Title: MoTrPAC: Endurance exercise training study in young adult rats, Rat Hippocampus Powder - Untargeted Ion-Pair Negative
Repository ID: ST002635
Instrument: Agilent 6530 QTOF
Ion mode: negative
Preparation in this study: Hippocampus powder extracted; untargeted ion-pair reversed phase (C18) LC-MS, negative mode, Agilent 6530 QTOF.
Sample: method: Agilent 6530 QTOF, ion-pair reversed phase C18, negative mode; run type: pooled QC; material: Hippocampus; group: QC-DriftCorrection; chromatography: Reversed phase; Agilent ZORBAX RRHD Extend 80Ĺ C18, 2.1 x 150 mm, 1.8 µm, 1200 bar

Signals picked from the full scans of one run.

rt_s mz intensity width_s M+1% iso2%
403 1091.003 4.5e3 5 83 30
403 552.984 4.4e3 7 - -
403 724.996 3.9e3 7 - -
403 1112.987 3.9e3 7 30 -
403 1016.967 3.5e3 7 41 24
403 897.008 3.3e3 6 - -
403 819.027 2.9e3 7 28 -
403 1075.036 2.7e3 5 - -
403 300.049 2.4e3 19 - -
403 1119.002 2.3e3 6 - -
403 1194.994 2.2e3 6 - -
403 822.972 2.0e3 6 - -
403 904.028 1.8e3 7 - -
403 1188.980 1.8e3 6 - -
403 666.059 1.7e3 6 - -
403 1013.021 1.6e3 8 - -
403 672.942 1.6e3 8 - -
403 1069.019 1.4e3 6 - -
403 711.035 1.1e3 4 - -
403 1108.977 1.1e3 9 - -
403 985.023 1.1e3 11 - -
403 595.021 1.1e3 7 - -
403 770.915 9.6e2 10 - -
403 914.982 9.5e2 5 - -
404 918.992 4.6e3 6 21 -
404 656.975 3.8e3 8 - -
404 746.979 3.4e3 7 - -
404 752.994 3.1e3 8 - -
404 1038.950 3.0e3 8 42 -
404 850.970 2.8e3 9 - -
404 940.977 2.8e3 7 37 -
404 440.994 2.5e3 7 - -
404 570.954 1.8e3 5 - -
404 650.956 1.7e3 7 - -
404 1001.000 1.6e3 8 - -
404 398.940 1.5e3 4 - -
404 1051.946 1.4e3 16 67 -
404 958.949 1.4e3 6 - -
404 936.961 1.3e3 4 - -
404 764.950 1.3e3 6 - -
